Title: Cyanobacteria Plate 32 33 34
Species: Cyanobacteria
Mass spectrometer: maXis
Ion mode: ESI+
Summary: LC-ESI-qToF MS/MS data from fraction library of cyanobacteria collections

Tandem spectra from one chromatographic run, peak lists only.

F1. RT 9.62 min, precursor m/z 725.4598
#mz|I(rel)
725.4587|100
723.5161|3
722.5059|4
721.5185|4
685.5233|3
411.1880|2
367.3175|3
279.1783|2
278.1847|3
277.1795|3
234.1559|7
233.1524|8

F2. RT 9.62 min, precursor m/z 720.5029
#mz|I(rel)
720.5027|29
717.5553|3
717.4612|4
278.1842|3
277.1791|16
235.1642|9
234.1578|21
233.1541|100
184.0703|9

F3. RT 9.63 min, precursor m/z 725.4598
#mz|I(rel)
725.4590|100
723.8427|4
721.5032|3
413.3515|3
277.1814|5
233.1547|7
137.0965|3

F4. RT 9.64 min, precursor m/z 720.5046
#mz|I(rel)
720.5050|30
718.5746|5
278.1826|7
277.1812|22
234.1580|12
233.1530|100
184.0746|9

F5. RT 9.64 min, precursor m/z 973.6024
#mz|I(rel)
973.6069|5
970.6248|5
779.5253|4
639.4460|4
631.2846|14
630.2760|59
629.2731|100
629.1501|4

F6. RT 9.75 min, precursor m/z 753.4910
#mz|I(rel)
753.4896|100
751.5425|6
750.5375|3
749.5397|4
737.4850|4
249.1519|4
220.1796|3
219.1711|5
199.1359|4
193.0836|4
184.0735|6
181.1038|3
163.1116|3
137.0950|4

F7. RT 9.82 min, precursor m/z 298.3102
#mz|I(rel)
298.3102|100
257.2468|13

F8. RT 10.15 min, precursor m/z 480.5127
#mz|I(rel)
480.5133|100
284.2984|5
257.2667|6
256.2600|10

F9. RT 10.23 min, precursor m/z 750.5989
#mz|I(rel)
748.4830|10
488.3875|7
415.2670|10
414.2655|22
413.2651|100
360.3259|6
301.1432|10
205.0850|6

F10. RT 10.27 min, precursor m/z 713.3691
#mz|I(rel)
713.3677|100
711.4303|10
709.5206|5
686.3769|6
685.4136|7
685.3629|6
536.2727|19
535.2703|52
534.2620|12
236.1481|6

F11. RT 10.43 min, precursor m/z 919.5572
#mz|I(rel)
919.5596|100
917.5667|6
678.2971|14
677.2985|21
660.2820|10
659.2839|21
593.2659|14
592.2652|45
591.2610|98
560.2374|8
559.2338|21
532.2357|10
531.2392|26
504.2505|9
503.2431|10
477.2640|11
476.2577|17
460.2213|6

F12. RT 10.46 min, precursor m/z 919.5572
#mz|I(rel)
919.5561|95
678.2983|11
677.2929|33
660.2902|6
659.2858|16
593.2625|10
592.2629|49
591.3465|5
591.2588|100
560.2331|11
559.2300|13
532.2430|14
531.2367|54
504.2534|7
503.2412|11
485.2331|10
476.2594|6
422.2403|5

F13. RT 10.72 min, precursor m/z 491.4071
#mz|I(rel)
491.4038|100
489.8334|37
489.8033|47
489.4244|26
190.8726|43

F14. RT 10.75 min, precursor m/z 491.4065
#mz|I(rel)
491.4046|100
489.7982|22
453.7850|19
270.3164|23
262.2555|29
242.2846|21

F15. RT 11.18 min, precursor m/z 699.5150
#mz|I(rel)
699.5151|100
697.5632|5
697.4965|5
697.4309|4
530.4633|4
449.2837|4
448.2707|17
447.2709|69
172.1002|4

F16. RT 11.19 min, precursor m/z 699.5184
#mz|I(rel)
699.5181|100
697.5022|3
505.3190|2
450.3353|2
449.2848|4
448.2730|21
447.3779|1
447.3399|5
447.2721|65
295.2649|2
254.1036|2
226.9509|2
114.0626|2

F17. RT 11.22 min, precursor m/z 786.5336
#mz|I(rel)
663.4473|7
551.3407|5
505.3462|5
495.2627|10
389.2590|7
127.0904|5
126.1044|4
125.0889|14
124.0875|100
123.0910|10

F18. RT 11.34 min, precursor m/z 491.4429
#mz|I(rel)
491.4436|100
489.4289|66
270.3139|17
242.2857|19

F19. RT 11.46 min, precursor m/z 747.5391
#mz|I(rel)
747.5372|100
745.5255|6
744.5899|4
743.5873|5
491.2962|4
257.8322|3
256.2374|7
255.2296|7
149.0969|3

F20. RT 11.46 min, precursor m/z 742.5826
#mz|I(rel)
742.5826|71
740.5801|8
739.5707|5
491.2924|6
256.2368|19
255.2309|100
236.1470|10
233.1913|10

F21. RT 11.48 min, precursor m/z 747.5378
#mz|I(rel)
747.5357|100
745.5491|8
744.5853|4
744.5375|8
743.6010|5
709.3863|4
491.2900|9
256.2373|4
255.2346|4
175.1360|3

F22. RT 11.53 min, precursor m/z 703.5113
#mz|I(rel)
703.5119|100
701.5275|16
701.3969|3
700.5597|9
700.5132|4
447.2723|6
256.2341|5
255.2292|5

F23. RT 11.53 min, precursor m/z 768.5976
#mz|I(rel)
768.5983|50
765.6461|9
533.2654|5
283.2698|7
282.2514|22
281.2471|100
277.2129|10
233.1950|8
184.0787|5
179.0015|8

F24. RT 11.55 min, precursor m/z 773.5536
#mz|I(rel)
773.5562|100
771.5750|5
771.4868|9
770.5928|7
519.3134|7
517.2618|5
282.2523|8
281.2470|6
277.1849|5
233.1996|4

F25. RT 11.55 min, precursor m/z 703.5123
#mz|I(rel)
703.5116|100
701.5264|13
701.4880|6
701.4226|6
700.4644|5
591.3813|5

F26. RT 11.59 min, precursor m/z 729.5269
#mz|I(rel)
729.5283|100
727.5677|7
726.5714|4
686.4329|6
685.4308|6
477.3602|4
471.3107|4
282.2532|7
281.2440|9
215.1428|3
146.1050|3

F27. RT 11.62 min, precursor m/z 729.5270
#mz|I(rel)
729.5252|100
727.5389|8
726.5319|3
725.5826|4
687.4316|3
686.4318|7
685.4442|7
649.4239|3
495.5676|4
447.2916|4
375.2326|6

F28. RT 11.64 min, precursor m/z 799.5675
#mz|I(rel)
799.5696|100
797.6232|4
797.5095|5
795.6265|6
307.2681|5
294.9441|3
269.2410|5

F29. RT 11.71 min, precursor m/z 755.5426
#mz|I(rel)
755.5441|100
753.5624|23
698.6361|10
522.5948|5
277.2146|7
270.2532|7
269.2462|14
206.0868|11
205.0825|14
147.0769|6

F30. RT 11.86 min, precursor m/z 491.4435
#mz|I(rel)
491.4447|100
271.3131|18
270.3159|18
242.2852|20
